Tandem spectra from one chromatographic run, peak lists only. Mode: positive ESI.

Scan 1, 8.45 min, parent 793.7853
184.1092 9
206.1894 13
220.2077 21
220.2302 7
221.2175 100
222.2248 13
236.2054 23
248.2092 7
250.2272 96
250.2743 8
251.2299 26
266.2222 34
305.2333 7
338.7530 7
359.3300 7
360.3155 7
361.2266 7
362.3704 21
363.3912 10
377.3065 12
406.3712 15
406.4162 9
408.3870 31
409.3884 40
410.3921 15
430.3887 8
790.6407 7
790.6967 8

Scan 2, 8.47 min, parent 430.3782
95.0990 23
97.1206 21
109.1227 25
139.0133 18
143.1363 25
147.1504 21
149.1613 19
155.1444 20
171.1359 22
193.0901 21
193.2367 19
194.1537 21
223.1761 19
229.1296 19
244.1371 18
245.1427 21
263.1572 19
297.1468 18
301.2646 20
315.2105 24
317.1961 18
318.2290 100
319.2386 20
320.2343 24
375.4096 19
387.3975 21
415.2498 19
430.3777 100

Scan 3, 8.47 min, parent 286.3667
88.9910 19
95.1049 22
97.0833 26
105.1111 26
105.9986 20
107.1081 27
117.1294 29
123.0599 26
128.1660 23
129.0951 29
130.0999 27
133.1025 22
143.1125 24
149.0544 19
150.1280 28
158.1863 25
175.0851 25
177.0818 19
177.1613 26
183.1078 19
193.1205 19
204.1783 23
215.2226 20
226.2044 29
228.2417 19
242.1507 21
284.0871 24
284.3531 100

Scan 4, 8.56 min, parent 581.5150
97.0866 58
123.1394 86
133.1209 42
139.1706 43
143.9208 45
151.1369 43
154.1222 48
169.1326 43
173.1677 50
181.1576 56
183.1541 100
195.1784 46
196.1696 45
208.1710 63
209.2090 46
211.1886 55
220.1674 50
239.2262 44
248.2044 62
267.1796 49
276.2281 51
287.2341 66
307.2746 45
317.2990 47
413.3942 43
521.5093 47
525.4623 46
557.4964 47

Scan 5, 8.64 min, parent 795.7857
117.0939 7
161.1625 6
171.1501 5
173.1310 5
175.1824 9
184.1105 17
184.1516 5
185.1678 6
199.1858 5
201.1647 5
241.2416 9
267.2673 6
285.2773 8
333.3087 35
334.3081 9
335.3228 6
343.2925 5
359.3329 9
369.3190 5
383.4001 5
406.3755 13
409.3910 100
410.3939 31
411.4036 22
423.4526 5
495.3900 6
635.5927 6
793.6110 5

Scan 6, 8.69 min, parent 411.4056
91.0701 31
95.1068 37
105.0929 37
107.1029 29
108.1096 29
109.1215 31
116.0763 35
117.0977 36
119.1066 100
121.1252 54
123.0621 34
127.0553 31
129.0916 30
131.1141 42
143.1264 39
145.1292 68
153.0885 37
155.1171 47
156.1228 35
159.1114 29
185.1687 32
211.1221 30
212.2371 35
260.2978 39
296.2108 33
311.1246 29
321.0969 29
353.3904 37

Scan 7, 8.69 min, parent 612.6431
95.1049 8
96.9010 10
137.1585 15
153.1969 8
167.0645 8
167.1758 8
195.2076 13
196.2142 14
208.1767 9
214.7703 10
221.1468 8
223.1374 9
235.1860 9
236.2077 9
239.2203 8
256.3162 18
267.2089 11
297.2663 33
307.2746 9
337.3697 8
365.2744 8
367.2552 8
399.2993 8
423.3524 9
472.5602 9
553.4459 12
610.6329 54
612.6463 100

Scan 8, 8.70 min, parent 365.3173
109.1240 42
119.1088 27
123.1151 22
126.1505 33
131.1144 29
137.1189 22
143.1101 25
145.1316 23
147.1118 28
149.0520 80
157.1316 22
159.0110 28
163.1845 22
165.0280 22
180.1116 28
184.1462 25
193.1178 22
193.1371 35
222.1633 24
223.1434 25
237.1467 25
251.1691 25
256.3167 100
303.2198 32
307.1839 29
336.3979 22
363.3217 36
363.3504 24

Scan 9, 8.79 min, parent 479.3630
104.1286 12
104.1345 11
111.0264 14
116.9507 13
123.1438 15
127.1316 11
135.1449 14
144.0761 12
177.1137 12
179.1885 12
183.1698 11
184.1273 11
191.1836 12
203.2182 12
251.1313 14
265.1954 11
305.2960 11
377.3326 12
381.3606 16
389.3179 13
403.4226 16
407.3668 12
417.3761 15
420.2048 11
476.5103 19
477.4089 19
477.4809 13
479.3625 100

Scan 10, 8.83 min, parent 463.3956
135.1403 22
137.1609 23
138.9523 20
175.1457 36
191.2200 23
193.1205 25
215.8831 28
225.1221 24
241.2070 19
251.1439 25
260.1629 19
277.1519 21
305.2682 19
319.2805 19
349.2005 19
351.2455 36
353.2736 25
361.4158 19
376.4014 20
386.0823 20
387.1042 23
395.9059 20
419.2751 19
443.4382 25
449.5338 64
450.5239 29
461.4563 50
463.3930 100

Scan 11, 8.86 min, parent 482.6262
113.1548 60
124.0622 64
136.9954 59
137.0838 68
149.1651 84
151.1908 56
153.1526 59
156.0631 65
184.1311 61
205.1465 67
214.2310 59
230.2921 100
240.2373 61
243.2787 59
286.3576 87
293.2312 61
321.2503 56
341.2488 60
343.2889 63
345.3572 75
352.4286 59
362.3624 68
399.3232 57
405.3719 73
416.4066 57
445.5215 68
479.4389 65
480.4942 68

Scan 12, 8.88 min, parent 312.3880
88.0901 17
97.0853 18
106.9681 18
108.1075 19
109.1198 16
110.1306 17
123.0599 19
123.1041 22
124.1087 19
131.1076 24
136.1626 17
137.1609 17
156.1675 19
175.1404 19
177.1296 23
181.1951 15
183.1051 16
184.1463 12
210.1659 14
237.1529 18
243.3013 11
244.3051 8
255.3122 18
268.3261 17
269.2006 18
273.2259 16
301.0298 18
312.3884 100

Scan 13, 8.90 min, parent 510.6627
93.0872 3
105.1009 4
111.1082 3
114.1500 3
123.1372 4
127.0598 3
143.0030 3
144.9495 3
147.1384 3
154.1197 5
165.1636 3
206.1599 3
226.9985 4
253.1541 3
269.2823 3
277.3010 3
285.1450 3
291.3120 3
298.3593 3
363.8492 3
368.2754 3
419.3281 3
448.4419 4
454.4218 3
492.6503 7
493.6615 3
507.3880 3
510.6637 100

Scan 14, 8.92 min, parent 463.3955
123.1416 12
147.1480 14
149.1613 16
159.1541 13
163.0879 13
168.8186 12
179.1033 14
215.1292 13
244.9433 13
289.0673 18
291.2922 13
295.7623 14
341.2378 13
351.2177 12
351.2511 21
373.4261 12
375.3518 12
380.2458 18
388.4168 13
399.4506 27
405.3118 23
407.3220 14
421.3849 12
428.3843 12
460.4615 13
461.3665 20
461.4518 12
463.3953 100

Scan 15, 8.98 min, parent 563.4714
104.0527 22
104.1298 22
158.9960 30
169.1223 21
178.1217 22
179.1052 69
197.1189 88
226.9916 34
232.1829 23
250.2300 22
277.1884 23
293.1860 25
300.0187 25
322.2715 22
391.2875 40
429.2128 24
448.3746 36
449.3782 22
451.3167 29
503.3504 29
503.4420 46
515.4408 35
560.5077 71
561.4315 58
561.4662 32
561.5030 52
561.5443 33
563.4756 100

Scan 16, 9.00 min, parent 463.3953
107.1143 24
110.1264 14
117.1165 14
123.0577 14
123.1438 15
127.1361 14
137.1445 20
148.1106 14
172.1582 16
179.1832 15
183.0244 15
207.1431 14
221.2061 15
241.2019 14
307.2572 16
311.1738 18
347.2611 18
349.2000 14
349.3822 14
352.2455 21
353.3110 19
373.4107 14
374.3999 15
461.3348 23
461.3781 23
461.4089 20
461.4584 28
463.3966 100

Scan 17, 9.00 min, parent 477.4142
109.0949 13
123.1460 18
135.0709 14
153.0841 57
171.1021 15
173.1625 14
179.1060 13
185.1389 13
219.1720 14
225.1310 13
228.9314 15
231.1891 13
301.2819 16
305.2682 14
355.1466 13
365.2687 66
366.2776 17
377.8200 13
378.3038 15
413.3821 15
417.3513 25
431.3639 15
439.2301 21
475.3721 14
475.4055 25
475.4423 28
475.4774 30
477.4142 100

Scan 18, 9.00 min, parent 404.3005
97.0147 44
123.1063 51
127.9566 55
129.0939 53
131.1083 97
132.1238 46
147.1432 42
175.1088 58
193.0929 46
193.1206 56
207.1413 45
227.2265 44
233.1240 51
276.1819 49
293.0642 44
307.3060 44
315.2250 100
317.2317 45
319.3196 50
321.2789 45
321.8893 49
328.8834 54
329.3781 44
331.2141 49
333.2383 48
367.4079 49
401.2467 45
401.3862 93

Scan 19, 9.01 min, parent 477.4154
135.0281 8
153.0837 32
154.0827 18
154.1074 9
165.1227 8
179.1046 8
187.1485 8
193.1261 9
253.1105 19
253.2238 7
255.1246 9
295.2114 8
300.2774 10
301.2597 9
305.2264 11
309.1095 8
335.2599 9
365.2676 45
366.2682 13
373.2607 11
417.3830 9
439.2307 14
475.3895 10
475.4007 9
475.4419 10
475.4718 24
475.5116 23
477.4156 100

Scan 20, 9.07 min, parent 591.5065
103.0723 7
108.1034 9
123.1372 7
125.0930 8
207.0754 7
212.1791 7
253.1414 7
266.1688 7
267.1829 7
277.2546 7
282.7401 8
291.2509 7
336.3286 7
393.4069 7
418.4807 8
460.4627 10
479.3591 13
480.3559 12
516.5485 7
542.5356 8
554.9796 7
588.5349 9
588.5746 11
588.6484 7
589.3641 9
589.5397 9
589.5756 21
591.5078 100

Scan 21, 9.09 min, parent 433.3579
108.0676 41
115.1004 35
123.1019 37
125.1554 38
154.0901 33
162.0778 34
165.1633 38
169.1265 41
177.1269 36
192.1685 73
207.1785 36
212.1472 36
220.2112 35
249.1575 56
259.2199 39
263.2025 37
270.1682 36
278.2719 39
343.1082 35
348.2968 37
373.3992 34
393.3398 37
415.3188 34
431.3569 46
431.3900 38
431.4373 100
431.4879 44
433.3618 48

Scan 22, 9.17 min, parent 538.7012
113.0892 4
163.1464 4
236.1778 6
237.1783 5
254.1891 9
474.4571 4
495.3987 100
496.4056 37
497.4063 8
513.4229 4
520.6490 4
536.7189 21
538.7012 44

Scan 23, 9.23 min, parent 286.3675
96.1052 56
98.9951 39
103.1006 37
115.0065 32
117.0993 17
120.1036 41
121.0895 28
131.9934 46
137.1248 43
149.1662 46
155.1373 37
161.1365 47
161.1618 48
185.0874 34
197.1578 35
239.3035 30
249.0507 5
284.2281 23
284.3535 100

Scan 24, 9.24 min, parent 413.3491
109.1227 88
116.0910 39
121.1223 38
131.1099 39
134.0711 40
145.1077 37
159.0261 31
161.0910 44
171.0370 61
177.0925 38
207.0983 34
210.0131 45
216.1230 40
228.0794 39
237.1989 31
242.2871 32
243.2268 32
251.3143 31
272.2103 39
287.1787 46
301.2027 100
306.1522 34
313.2136 33
327.2971 44
341.2489 36
341.3004 32
361.2532 38
371.3098 43

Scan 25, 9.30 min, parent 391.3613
95.1088 22
109.1219 19
123.1416 17
133.1094 19
149.0517 100
151.1761 16
157.1342 24
167.0665 20
169.0799 17
191.2387 16
195.1006 24
195.1368 16
235.1739 16
267.2773 18
275.1855 17
279.2132 29
280.2556 17
303.2549 16
317.2664 16
331.2660 17
332.2563 16
341.1570 17
347.3094 18
389.2018 17
389.2372 26
389.3328 85
389.3998 18
391.3555 58

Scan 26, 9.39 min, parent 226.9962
51.9364 43
93.0853 70
118.9720 98
132.9694 87
133.1278 80
149.0471 26
149.1613 65
197.8124 100
212.7971 63
217.9352 35
225.1818 57

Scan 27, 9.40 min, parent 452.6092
95.1075 43
109.1310 47
123.0643 46
123.1063 100
123.9669 50
149.1662 54
151.1443 52
165.1176 49
169.0437 45
178.1244 45
195.0978 41
211.1569 52
236.0936 41
243.2547 45
249.1135 43
256.1749 43
272.9300 45
290.0056 46
325.2298 48
333.3456 52
346.2382 45
363.3711 52
373.4262 44
393.2609 45
405.2959 43
412.4196 44
413.3417 45
414.3662 54

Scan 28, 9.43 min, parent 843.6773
103.0561 14
117.1165 12
139.1518 15
158.9949 24
187.0723 12
227.0015 16
234.2286 12
275.1376 12
305.2717 12
369.2798 12
420.9630 12
431.0024 17
437.5040 12
438.4246 14
461.4200 13
469.4414 14
473.4997 12
504.4253 14
505.4889 14
509.4064 23
510.6617 93
511.6627 17
512.6767 12
515.3663 19
541.5579 16
681.4191 12
690.8403 13
843.6740 100

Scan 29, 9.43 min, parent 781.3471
157.1392 29
175.1775 21
184.1087 27
221.1291 21
223.2089 22
226.9940 32
234.2255 22
237.1928 23
263.2962 22
272.3417 25
319.2841 27
327.2935 22
335.9163 21
337.1249 25
381.3335 24
390.2392 22
409.8769 22
438.3788 28
441.0291 25
441.3929 24
443.4401 22
447.4941 23
514.9846 23
536.0782 23
648.3076 21
778.6259 31
779.6550 30
781.3453 100

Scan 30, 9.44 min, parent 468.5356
95.1030 47
105.0908 48
116.0720 63
134.0158 56
135.1426 47
137.1236 46
139.1025 100
151.1736 57
153.1600 47
162.0854 60
169.1161 52
172.1492 89
182.1879 61
208.2112 52
222.1666 48
222.9413 52
244.1154 49
274.3359 54
295.2115 57
302.3574 46
304.2223 51
334.3531 46
357.3445 49
368.3165 49
413.4227 86
446.7029 51
450.5164 91
465.4307 54

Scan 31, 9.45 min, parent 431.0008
90.9951 53
152.1812 42
158.9960 100
169.1135 55
175.1431 44
179.1806 49
192.1482 44
193.1178 58
226.9963 90
229.0062 43
251.1818 45
259.1623 44
273.1997 45
277.2315 50
280.2289 56
291.2063 52
300.2223 47
303.2580 47
313.3863 42
321.3075 49
329.3204 60
345.1095 45
359.2962 42
360.3836 43
367.3354 52
376.2509 53
413.3175 49
429.3810 48

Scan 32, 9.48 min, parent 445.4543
109.1178 23
133.1071 19
133.1301 22
137.1586 20
155.0998 21
160.9951 19
165.1278 33
165.1969 25
184.9304 19
190.1805 25
193.1261 20
203.1444 26
205.0354 19
205.1665 19
214.8549 19
231.0772 20
249.1921 24
273.1207 19
293.1904 19
324.2613 22
331.2339 19
359.3603 20
386.6810 24
387.3659 20
387.4016 20
400.4657 21
429.3819 21
445.4512 100

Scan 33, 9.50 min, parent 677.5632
115.0986 17
123.0675 15
164.0399 23
171.1308 17
211.1367 14
234.1189 14
239.1403 18
266.1623 14
284.3557 19
313.2247 15
321.3860 14
361.3523 16
373.4108 15
376.3745 14
425.8048 14
432.8659 15
531.5622 18
540.5880 100
541.5830 26
558.6051 18
607.5375 20
617.6111 31
638.5830 57
639.6217 15
674.5312 17
674.6166 20
675.5745 20
677.5668 71

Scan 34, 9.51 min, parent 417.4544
103.0743 54
120.1102 52
122.1211 51
133.1186 48
154.0901 46
172.0198 46
199.1387 51
205.0896 52
205.1523 48
209.0882 51
219.1799 55
221.2327 53
241.2039 46
265.1534 64
271.1342 48
293.1956 53
293.2551 49
304.1876 51
327.2179 52
359.2735 53
360.3420 46
361.2936 60
373.3954 49
374.2883 63
377.2554 47
399.3552 57
415.3327 77
417.4513 100

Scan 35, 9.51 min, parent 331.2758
97.1187 26
108.1013 39
119.1088 13
143.1339 47
149.1589 30
185.1606 38
189.1936 43
200.1146 5
206.2285 35
213.1864 37
215.1205 37
219.1387 27
221.1203 50
245.1958 8
262.3023 36
263.3123 50
273.1931 29
275.2135 24
288.3166 35
303.3307 31
329.2626 39
331.2743 100

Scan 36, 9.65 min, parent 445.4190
106.9743 46
107.9855 61
111.0999 67
149.0909 70
165.1125 57
179.1433 58
189.0211 59
205.1691 59
219.1416 100
219.2241 51
267.1569 66
277.2027 53
289.1994 48
291.2849 49
298.3284 47
301.3269 48
306.1836 46
317.2353 49
359.3669 55
359.3763 71
363.1814 61
371.2906 49
384.2932 46
387.2125 47
387.3749 51
388.3719 60
443.3914 89
443.4547 67

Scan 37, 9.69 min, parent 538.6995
90.9963 9
111.1355 10
121.0544 13
123.1417 10
166.0807 10
181.1550 10
231.2195 9
255.2518 13
256.3111 10
271.1932 9
272.2103 12
284.2617 9
284.3450 10
308.3258 11
336.8764 9
418.3261 9
427.3304 9
469.5105 10
472.1148 12
479.4609 9
492.6555 34
502.0400 10
506.4067 10
520.6798 18
535.4932 13
536.4055 12
536.7129 58
538.7009 100

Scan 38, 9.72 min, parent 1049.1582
123.1387 49
243.9970 50
276.2943 60
284.3489 47
362.9996 45
379.3194 45
381.2796 43
400.2035 47
445.2915 42
446.9858 43
460.5109 45
463.3986 43
467.0995 46
468.5503 40
470.1717 41
470.4972 49
481.3074 41
485.5043 40
495.4137 42
509.6563 45
510.6695 100
511.6731 59
545.3274 49
605.5193 45
618.5650 46
641.3098 48
647.5197 42
910.6176 41

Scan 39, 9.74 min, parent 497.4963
109.1211 2
120.1138 3
137.1671 2
158.9000 4
158.9971 11
172.1497 2
197.1042 2
226.9969 8
227.1721 2
229.0029 2
247.2945 2
263.0022 2
265.1921 2
324.3977 3
359.3796 2
367.8206 2
380.4600 2
409.3419 3
431.3814 2
432.7199 2
441.4022 3
478.5777 3
493.0198 2
494.6698 11
495.3808 8
495.4550 3
495.6783 5
497.5023 100

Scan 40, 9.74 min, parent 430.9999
109.0878 21
125.0450 23
158.7971 18
158.9957 100
165.1195 33
181.1276 21
183.9000 22
184.9245 32
195.1474 20
197.0260 22
202.1126 24
206.0823 21
226.9950 23
229.1505 21
264.9231 23
272.2069 22
309.3403 21
319.2878 42
331.2994 20
332.3327 19
335.2529 20
344.2820 21
345.2319 21
373.2574 20
428.4141 19
429.3408 29
429.4019 41
429.4466 19

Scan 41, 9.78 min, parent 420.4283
98.9555 24
102.9107 21
114.1202 22
115.1176 26
122.0802 100
136.1046 28
142.0857 30
149.0533 23
165.1201 21
173.1207 22
178.1559 29
193.1215 20
207.1416 25
215.2286 22
216.8640 21
224.2301 24
226.9955 20
245.1615 20
263.2607 24
270.0897 26
291.2475 23
292.2505 25
293.1983 36
348.2932 21
348.3229 22
373.2839 23
377.2941 33
420.4294 44

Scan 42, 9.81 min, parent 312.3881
107.9836 80
119.1045 45
120.9493 53
128.1503 41
147.1505 63
165.1611 92
175.0694 69
175.1800 75
193.1261 88
215.1906 100
224.2748 82
231.1075 82
232.0616 63
237.1560 61

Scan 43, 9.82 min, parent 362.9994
123.0666 11
141.0697 11
158.1388 10
158.9956 44
159.0211 15
163.1057 14
167.1469 9
181.0184 10
191.1122 12
209.1199 9
211.1309 11
211.1743 9
233.1697 11
249.2287 14
250.1639 10
285.2358 11
291.2475 10
302.2328 10
303.2892 10
305.1916 11
306.2741 10
317.3452 10
319.2735 10
321.3147 11
323.0367 10
361.2376 14
361.3080 52
361.3414 100

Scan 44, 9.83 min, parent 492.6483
90.0739 70
113.1167 62
137.1562 57
149.1651 58
151.1786 57
158.9960 57
161.1694 76
164.1114 58
169.1576 65
219.1799 62
219.2301 59
245.0774 62
265.2117 57
291.1764 59
318.3317 79
354.3445 59
375.3866 62
393.2649 58
417.3456 62
431.3971 67
489.4158 100
489.4925 68
490.3690 66

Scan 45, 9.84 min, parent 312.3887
89.9569 14
90.9887 16
96.1072 22
107.1103 20
107.9855 17
108.0000 15
109.1199 12
112.1317 14
116.1328 22
123.0688 22
125.1198 11
145.1221 21
149.1614 17
153.1157 14
181.1189 16
184.9196 13
185.1498 16
212.9162 11
228.1486 18
231.1589 18
244.0968 12
278.2233 16
282.2284 11
294.3654 20
298.3118 14
312.3892 100

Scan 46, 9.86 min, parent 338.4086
114.8492 6
123.1025 13
125.1248 11
128.1306 7
149.1572 10
151.1426 11
181.1157 15
184.9259 9
200.2451 10
213.1584 14
215.0778 14
221.1480 9
221.2013 16
226.1607 10
237.1510 12
256.8201 13
292.2281 11
319.2679 6
320.3947 13
321.1771 4
328.2717 9
335.2105 13
336.3595 12
338.4106 100

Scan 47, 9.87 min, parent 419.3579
105.0219 12
123.0624 14
133.1537 14
135.1063 11
136.0751 11
139.0586 14
149.1256 15
156.1286 12
203.1555 11
204.1595 12
207.1853 14
213.0538 12
233.1252 12
237.1848 12
249.1600 12
251.1799 11
261.2023 11
278.2413 11
291.2625 12
293.1943 22
305.2315 15
331.3753 12
333.2274 14
341.3204 13
363.2628 13
417.3818 27
417.4107 12
419.3583 100

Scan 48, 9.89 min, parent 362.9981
113.0834 22
158.9943 70
166.2021 24
171.8145 29
177.1305 20
195.1099 19
200.0283 22
203.0178 20
209.1612 20
221.1628 27
226.9937 46
235.1384 24
245.1627 21
251.1808 22
262.0684 22
263.2684 24
275.2231 38
301.2075 34
301.2316 35
303.2173 37
304.3210 22
320.3973 32
321.3340 18
323.9870 20
345.2741 19
360.3287 19
361.2965 53
361.3398 100

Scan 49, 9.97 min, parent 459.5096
101.0869 9
121.0877 7
123.1057 7
123.9618 7
155.1040 8
169.0505 8
170.8358 15
209.1208 12
251.1679 8
262.9235 8
269.1829 9
275.2088 8
277.1704 8
289.1640 8
311.2389 8
333.1840 8
359.1208 7
375.3075 9
387.3055 8
391.3197 7
401.2925 8
402.3818 11
403.3486 8
417.4084 8
441.3822 7
457.4088 8
457.4905 19
459.5040 100

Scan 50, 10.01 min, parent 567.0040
137.1534 11
155.1263 12
158.9881 49
180.1557 12
210.1524 12
226.9850 100
227.9879 12
240.3024 11
268.1629 11
303.2882 13
307.2108 11
320.9138 12
353.2193 12
415.4494 12
460.4883 13
490.3564 11
505.5774 11
507.4992 12
520.6692 28
521.6667 28
522.6787 18
563.4679 18
563.9422 19
564.4272 12
564.4734 13
564.6974 14
565.0251 13
565.4628 25

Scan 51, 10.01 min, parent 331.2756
122.1253 100
125.0950 78
133.0126 60
167.0377 58
179.1366 71
187.1361 69
188.1667 67
218.2180 24
229.1603 33
247.2041 56
260.1790 42
269.2265 25
273.1849 87
276.2281 95
329.2178 49

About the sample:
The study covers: Acropora, Porites
MS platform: maXis
Sample: extract: 70% methanol; material: coral or algae tissue disc; setting: Malden island; method: maXis qTOF positive mode; transect sample: B
Dataset: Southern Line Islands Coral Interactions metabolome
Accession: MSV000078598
